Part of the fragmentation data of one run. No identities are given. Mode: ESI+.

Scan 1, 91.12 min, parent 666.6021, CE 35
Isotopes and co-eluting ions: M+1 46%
'296.733': 450
'303.993': 946
'309.204': 659
'385.652': 492
'387.335': 1112
'395.119': 755
'407.224': 640
'415.159': 728
'416.999': 801
'429.467': 1044
'439.361': 2512
'451.486': 589
'465.191': 469
'469.484': 1598
'517.418': 619
'525.063': 506
'529.542': 622
'539.552': 477
'571.254': 583
'579.420': 1947
'603.252': 751
'609.491': 587
'614.330': 779
'621.273': 1982
'622.353': 1958
'631.496': 1650
'632.669': 679
'638.731': 477
'639.554': 1214
'644.215': 704
'645.130': 1128
'649.556': 9999
'650.434': 1037
'651.166': 797
'653.473': 858
'658.117': 976

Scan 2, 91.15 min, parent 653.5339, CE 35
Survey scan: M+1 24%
'387.158': 368
'389.339': 306
'401.420': 380
'403.353': 528
'406.917': 232
'443.278': 200
'471.408': 230
'599.696': 210
'607.074': 262
'617.154': 442
'621.556': 211
'635.046': 2881
'635.681': 9999

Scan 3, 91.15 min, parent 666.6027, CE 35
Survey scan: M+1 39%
'246.310': 327
'317.155': 295
'349.184': 517
'376.336': 732
'391.399': 491
'411.321': 313
'419.341': 294
'433.766': 452
'437.409': 377
'443.045': 593
'447.790': 305
'448.956': 289
'451.999': 471
'465.381': 298
'468.321': 333
'474.430': 291
'491.513': 571
'503.309': 397
'521.639': 371
'529.966': 388
'551.138': 363
'565.367': 418
'582.532': 323
'593.515': 413
'603.926': 384
'604.550': 421
'618.454': 608
'621.594': 879
'625.591': 333
'631.841': 875
'635.667': 369
'638.157': 307
'639.475': 641
'648.999': 597
'649.667': 9999
'650.691': 1018

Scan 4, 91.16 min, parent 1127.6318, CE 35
'376.075': 1868
'397.107': 1956
'437.370': 1509
'445.754': 1335
'595.642': 5762
'641.669': 5267
'710.817': 4089
'745.243': 883
'755.793': 1504
'775.715': 2802
'801.961': 3288
'802.705': 3928
'842.952': 3747
'845.809': 6945
'846.889': 2761
'847.897': 2738
'851.222': 2685
'871.775': 2403
'922.451': 7060
'944.600': 1625
'983.911': 6700
'1005.753': 884
'1040.471': 9158
'1043.394': 2358
'1059.509': 1159
'1066.358': 1334
'1068.082': 9999
'1081.856': 2313
'1083.642': 8312
'1104.860': 4025
'1109.258': 4655
'1119.659': 1868

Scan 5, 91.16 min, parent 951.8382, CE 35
'422.725': 273
'431.247': 671
'433.343': 442
'449.034': 305
'459.324': 537
'472.471': 481
'501.375': 268
'532.991': 344
'555.681': 275
'560.102': 615
'625.911': 556
'638.299': 347
'640.195': 310
'664.866': 262
'670.030': 932
'670.778': 397
'691.842': 234
'697.728': 3972
'700.195': 324
'703.470': 249
'755.414': 256
'761.768': 445
'763.624': 249
'859.405': 768
'881.800': 231
'893.039': 311
'894.851': 549
'905.077': 495
'908.049': 255
'915.343': 287
'924.183': 268
'931.200': 219
'932.640': 774
'933.962': 901
'935.810': 9999
'936.531': 253

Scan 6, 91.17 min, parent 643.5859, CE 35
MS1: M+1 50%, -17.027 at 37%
'274.344': 1034
'333.361': 872
'355.288': 780
'369.007': 1467
'389.481': 1953
'394.747': 974
'397.241': 1764
'414.277': 1057
'440.224': 843
'450.546': 870
'481.285': 988
'502.014': 1175
'509.823': 1375
'523.209': 2006
'528.474': 899
'547.259': 1369
'562.292': 1265
'567.847': 871
'577.961': 1110
'583.384': 1657
'584.432': 2217
'587.162': 1292
'589.106': 994
'595.521': 1018
'597.904': 1546
'598.815': 1863
'599.714': 1003
'602.646': 1398
'607.598': 810
'609.174': 2583
'615.715': 1050
'624.328': 825
'625.877': 7123
'626.527': 5173
'627.390': 9999
'635.643': 1125

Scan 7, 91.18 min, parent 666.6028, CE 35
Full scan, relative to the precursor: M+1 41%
'267.186': 667
'268.308': 692
'309.180': 640
'328.266': 997
'356.236': 630
'398.211': 1781
'407.275': 691
'413.280': 554
'419.383': 909
'438.439': 765
'465.430': 969
'478.170': 757
'500.588': 852
'512.172': 748
'516.557': 1512
'522.142': 774
'523.510': 646
'552.352': 1097
'560.226': 1482
'576.489': 583
'593.535': 1332
'605.327': 904
'608.614': 997
'616.246': 778
'621.003': 4724
'622.003': 2663
'622.738': 860
'630.499': 630
'631.416': 1866
'639.411': 984
'643.319': 911
'645.604': 1057
'648.386': 9999
'649.442': 5292
'657.490': 967
'664.149': 1203

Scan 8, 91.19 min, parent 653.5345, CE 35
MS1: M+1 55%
'323.304': 270
'324.393': 280
'383.367': 315
'387.283': 245
'388.991': 282
'403.432': 439
'443.388': 438
'599.675': 292
'635.633': 9999
'636.639': 4257
'637.366': 362

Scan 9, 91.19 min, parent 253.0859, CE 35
'76.977': 464
'104.958': 529
'109.067': 435
'110.940': 425
'124.956': 439
'129.031': 632
'141.019': 449
'147.102': 752
'151.009': 9999
'152.001': 392
'155.077': 1271
'156.932': 1113
'158.964': 354
'160.974': 359
'165.024': 356
'168.999': 372
'170.888': 409
'174.979': 1115
'179.093': 796
'182.105': 343
'185.108': 435
'188.888': 340
'193.039': 552
'195.166': 752
'197.107': 1789
'207.095': 646
'211.151': 1920
'211.957': 1426
'217.246': 1439
'224.250': 731
'225.126': 2763
'226.203': 389
'232.251': 402
'235.240': 6064
'236.962': 487
'238.219': 1393

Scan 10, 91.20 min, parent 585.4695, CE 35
'221.126': 668
'279.026': 456
'281.848': 478
'286.844': 1077
'311.049': 437
'319.298': 449
'323.273': 894
'361.398': 618
'403.406': 446
'414.057': 767
'419.711': 1301
'423.442': 434
'437.420': 574
'451.945': 460
'452.674': 460
'469.651': 543
'483.981': 499
'509.667': 517
'521.399': 462
'523.331': 825
'527.153': 426
'527.786': 1043
'538.618': 698
'539.477': 702
'540.344': 609
'541.248': 925
'543.955': 544
'549.077': 1200
'553.372': 1266
'555.556': 400
'557.628': 898
'561.760': 792
'566.794': 5971
'567.556': 9999
'568.331': 2961
'574.547': 461

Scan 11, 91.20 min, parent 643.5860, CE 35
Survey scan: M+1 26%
'251.273': 1341
'265.314': 1749
'273.169': 1415
'307.278': 1055
'322.378': 943
'331.298': 2848
'362.320': 1756
'366.347': 1186
'373.194': 987
'379.239': 1240
'389.363': 2729
'392.072': 1276
'431.697': 1196
'440.417': 1079
'447.503': 1477
'459.115': 1549
'459.749': 907
'470.341': 1104
'473.259': 1201
'495.571': 1080
'523.310': 1453
'529.792': 1424
'544.457': 899
'577.815': 964
'586.710': 942
'595.657': 1144
'598.228': 2453
'599.521': 1156
'600.573': 1220
'608.651': 1294
'612.740': 1872
'615.808': 1432
'617.876': 1174
'626.073': 9999
'626.971': 7206
'627.645': 4845

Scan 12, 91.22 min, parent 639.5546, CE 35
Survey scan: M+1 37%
'187.042': 530
'189.107': 424
'201.060': 491
'204.966': 676
'263.183': 384
'271.898': 381
'309.242': 569
'313.207': 580
'329.242': 514
'351.142': 463
'359.232': 576
'369.383': 1752
'371.391': 3613
'373.141': 575
'387.207': 2820
'388.447': 1451
'389.331': 9999
'405.025': 519
'406.324': 1279
'406.984': 5722
'411.480': 853
'451.327': 471
'491.535': 384
'502.222': 394
'551.745': 442
'579.474': 888
'581.455': 384
'593.000': 618
'597.753': 435
'603.436': 748
'610.949': 629
'611.726': 3486
'620.167': 427
'620.990': 8310
'621.632': 9272
'622.492': 2378

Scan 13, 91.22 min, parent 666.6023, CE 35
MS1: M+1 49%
'292.199': 831
'336.401': 924
'337.118': 471
'352.416': 517
'367.673': 673
'381.345': 578
'386.887': 567
'402.257': 3210
'413.094': 774
'452.694': 823
'493.848': 746
'494.528': 940
'496.477': 640
'501.392': 661
'508.317': 955
'509.518': 539
'531.154': 748
'534.369': 685
'537.507': 694
'546.310': 823
'557.055': 619
'579.584': 513
'592.636': 754
'602.347': 914
'605.570': 767
'606.570': 764
'607.630': 1732
'608.469': 607
'620.793': 1044
'621.651': 1937
'623.450': 1203
'625.150': 879
'631.691': 1010
'639.458': 566
'648.649': 9999
'649.439': 1949

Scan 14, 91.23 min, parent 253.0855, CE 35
'81.033': 264
'82.950': 237
'95.059': 574
'107.026': 204
'119.067': 238
'123.088': 402
'128.955': 1182
'133.155': 591
'136.908': 354
'147.135': 453
'150.997': 9999
'152.059': 822
'159.024': 223
'165.146': 230
'170.082': 473
'175.042': 727
'178.977': 589
'182.994': 237
'185.201': 638
'192.972': 829
'194.208': 366
'195.160': 1327
'207.148': 726
'209.069': 202
'211.172': 1144
'212.052': 1570
'217.238': 698
'225.251': 1882
'235.118': 5219
'238.096': 1280
'239.024': 432

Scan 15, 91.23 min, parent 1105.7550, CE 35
'330.384': 1917
'520.460': 4958
'564.518': 2673
'615.719': 2160
'621.735': 3879
'677.516': 2164
'680.768': 6161
'699.400': 3708
'737.848': 8207
'757.620': 2158
'774.519': 3366
'795.990': 7187
'796.851': 3459
'834.753': 6138
'845.744': 2160
'869.907': 2354
'874.840': 2179
'877.455': 2229
'889.287': 3883
'914.789': 4645
'915.429': 3177
'933.796': 3049
'951.849': 2300
'971.939': 2421
'1017.210': 3243
'1031.344': 1973
'1047.916': 3306
'1049.072': 4331
'1060.443': 3668
'1061.352': 3823
'1071.953': 2481
'1085.250': 2091
'1087.810': 3243
'1089.780': 3308
'1090.467': 4193
'1091.938': 9999

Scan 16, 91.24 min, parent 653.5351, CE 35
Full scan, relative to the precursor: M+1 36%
'247.227': 384
'265.318': 355
'383.336': 424
'389.415': 397
'401.357': 215
'403.427': 418
'407.254': 281
'443.404': 320
'471.352': 316
'599.920': 246
'617.869': 307
'635.662': 9999
'636.712': 6484
'637.557': 419

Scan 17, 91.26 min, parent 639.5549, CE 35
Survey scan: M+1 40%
'190.960': 479
'201.014': 350
'205.074': 340
'209.141': 277
'233.246': 276
'249.220': 545
'255.104': 436
'273.272': 270
'307.370': 284
'313.280': 616
'321.021': 406
'359.318': 365
'369.353': 1982
'371.219': 1677
'373.328': 311
'385.367': 502
'387.214': 2383
'388.817': 2008
'389.481': 5873
'406.432': 1697
'407.098': 4152
'428.511': 347
'523.624': 288
'532.817': 327
'552.883': 314
'553.677': 449
'580.999': 393
'582.988': 694
'592.996': 312
'596.474': 293
'603.807': 405
'611.131': 810
'611.804': 976
'620.916': 5263
'621.587': 9999
'622.636': 713

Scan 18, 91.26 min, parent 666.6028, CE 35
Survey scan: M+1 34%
'295.993': 879
'296.730': 808
'309.212': 401
'393.352': 547
'402.217': 1235
'403.271': 555
'422.240': 780
'432.483': 687
'452.671': 447
'454.348': 829
'455.202': 421
'457.415': 1174
'458.248': 402
'470.095': 743
'489.299': 558
'509.409': 989
'510.501': 456
'511.541': 754
'520.271': 967
'558.709': 511
'567.505': 850
'592.924': 426
'602.986': 490
'611.450': 677
'621.193': 889
'622.696': 795
'624.336': 783
'625.494': 1537
'630.501': 535
'631.332': 716
'635.074': 660
'639.173': 771
'647.639': 2881
'648.476': 9999
'649.638': 2103
'663.164': 691

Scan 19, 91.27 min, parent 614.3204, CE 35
'195.118': 791
'227.274': 1158
'250.314': 887
'283.278': 2466
'311.385': 938
'335.084': 1113
'345.897': 836
'355.421': 670
'397.134': 776
'423.460': 767
'429.162': 651
'498.427': 834
'499.773': 948
'500.490': 674
'509.671': 1286
'510.729': 783
'519.250': 634
'521.307': 2065
'525.464': 1129
'526.660': 638
'536.372': 1133
'537.551': 731
'550.295': 672
'551.351': 1307
'553.346': 1932
'554.914': 1047
'567.562': 5995
'568.558': 3703
'573.274': 1100
'577.396': 762
'578.430': 983
'582.373': 886
'584.785': 936
'595.598': 9999
'596.537': 6147
'597.464': 3244

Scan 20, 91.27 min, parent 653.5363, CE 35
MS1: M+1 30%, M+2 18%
'265.196': 304
'323.330': 326
'383.291': 200
'387.273': 227
'389.453': 371
'401.398': 334
'403.335': 352
'599.581': 359
'635.622': 9999
'636.662': 5527
'637.541': 274

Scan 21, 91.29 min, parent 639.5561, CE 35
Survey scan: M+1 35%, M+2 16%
'205.076': 383
'219.064': 617
'221.168': 342
'255.061': 266
'313.315': 771
'314.881': 309
'345.312': 504
'367.070': 300
'369.286': 1626
'371.294': 1009
'387.205': 3955
'388.148': 784
'389.376': 6806
'390.841': 738
'405.080': 367
'406.332': 1483
'407.139': 3235
'430.249': 517
'439.363': 414
'479.308': 345
'509.218': 361
'511.577': 332
'551.291': 385
'553.423': 308
'554.564': 276
'556.583': 311
'565.386': 1210
'579.564': 263
'602.047': 310
'603.648': 323
'604.261': 301
'607.569': 340
'611.641': 2732
'620.904': 2588
'621.628': 9999
'622.690': 758

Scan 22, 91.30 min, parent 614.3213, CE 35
'239.208': 1209
'265.237': 1788
'283.344': 1922
'286.297': 757
'295.011': 1269
'325.230': 638
'331.257': 659
'337.368': 768
'341.400': 726
'361.336': 1741
'390.001': 719
'395.296': 1161
'397.162': 1045
'431.686': 918
'439.538': 1066
'483.855': 789
'494.408': 911
'509.450': 652
'514.490': 639
'543.995': 989
'554.381': 1254
'555.392': 861
'556.672': 820
'565.439': 841
'567.638': 7553
'568.573': 1860
'569.595': 2800
'570.513': 970
'577.725': 784
'579.405': 1305
'581.224': 1146
'583.309': 1136
'587.622': 924
'595.352': 7968
'596.490': 9999
'597.618': 1297

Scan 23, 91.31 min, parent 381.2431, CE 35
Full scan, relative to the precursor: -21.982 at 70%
'307.165': 208
'321.241': 280
'323.163': 278
'362.355': 1510
'363.333': 9999

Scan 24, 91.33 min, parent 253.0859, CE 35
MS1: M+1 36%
'77.055': 229
'80.997': 229
'95.075': 460
'102.991': 429
'112.898': 243
'123.048': 472
'129.052': 1405
'129.892': 237
'137.123': 293
'147.019': 334
'151.084': 9999
'152.099': 536
'153.020': 229
'155.080': 256
'156.896': 210
'161.016': 353
'167.116': 384
'169.126': 485
'174.842': 685
'177.033': 744
'179.067': 994
'180.810': 365
'183.126': 284
'185.101': 439
'195.079': 984
'197.117': 867
'198.913': 218
'208.907': 949
'211.146': 587
'212.037': 628
'217.135': 1136
'224.120': 462
'225.243': 1999
'235.160': 4899
'236.116': 334
'238.092': 1809

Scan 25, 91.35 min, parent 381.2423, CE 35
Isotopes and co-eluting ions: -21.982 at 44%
'321.316': 413
'323.190': 325
'334.916': 343
'353.327': 205
'363.291': 9999

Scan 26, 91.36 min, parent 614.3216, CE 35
'251.006': 1246
'282.310': 3576
'283.323': 2446
'287.012': 1141
'298.330': 970
'307.284': 1935
'324.098': 937
'356.104': 1206
'365.386': 1248
'369.355': 1799
'404.258': 1688
'451.880': 1150
'453.233': 966
'455.767': 1159
'475.551': 1254
'483.369': 1625
'498.190': 1036
'508.018': 2127
'509.723': 1277
'510.610': 3342
'521.265': 2265
'525.595': 1046
'546.257': 1122
'550.363': 1661
'553.595': 3315
'567.580': 7328
'568.438': 2488
'571.409': 2920
'573.020': 2439
'577.107': 2890
'579.479': 1020
'587.641': 1608
'595.604': 9667
'596.427': 9999
'597.445': 4655
'605.008': 1355

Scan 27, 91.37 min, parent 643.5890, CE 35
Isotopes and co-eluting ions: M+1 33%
'218.945': 525
'287.311': 1210
'288.207': 678
'331.384': 1143
'335.315': 1896
'369.405': 715
'388.477': 507
'389.447': 1540
'409.131': 738
'424.502': 621
'507.796': 563
'509.607': 683
'513.732': 434
'530.742': 776
'535.466': 626
'536.972': 551
'539.467': 448
'559.200': 467
'568.572': 618
'576.423': 838
'583.469': 913
'585.031': 393
'585.756': 1083
'596.956': 925
'597.774': 417
'598.719': 536
'602.157': 584
'607.649': 658
'612.493': 410
'615.867': 524
'619.753': 519
'620.436': 418
'624.314': 1907
'625.361': 9999
'626.064': 1854
'626.736': 1465

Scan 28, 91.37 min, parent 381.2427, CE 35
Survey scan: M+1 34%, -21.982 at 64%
'251.292': 205
'321.218': 297
'323.003': 435
'334.998': 369
'337.333': 221
'363.214': 9999

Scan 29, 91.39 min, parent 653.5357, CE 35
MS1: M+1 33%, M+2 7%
'369.310': 207
'370.651': 228
'373.180': 214
'381.396': 220
'388.435': 424
'389.481': 1239
'402.271': 333
'407.214': 424
'415.681': 219
'423.225': 241
'551.299': 413
'595.693': 366
'600.690': 501
'631.632': 359
'636.699': 9999
'637.680': 7524

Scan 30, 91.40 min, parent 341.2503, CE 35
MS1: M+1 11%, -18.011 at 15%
'121.066': 381
'143.024': 314
'149.168': 204
'158.950': 201
'169.119': 351
'173.112': 464
'187.132': 323
'245.238': 232
'247.288': 605
'299.311': 366
'305.235': 442
'312.667': 220
'323.261': 9999

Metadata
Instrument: LTQ-FT (Thermo Fisher Scientific)
This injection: blank injection
Study: LC-MS analysis of parsley
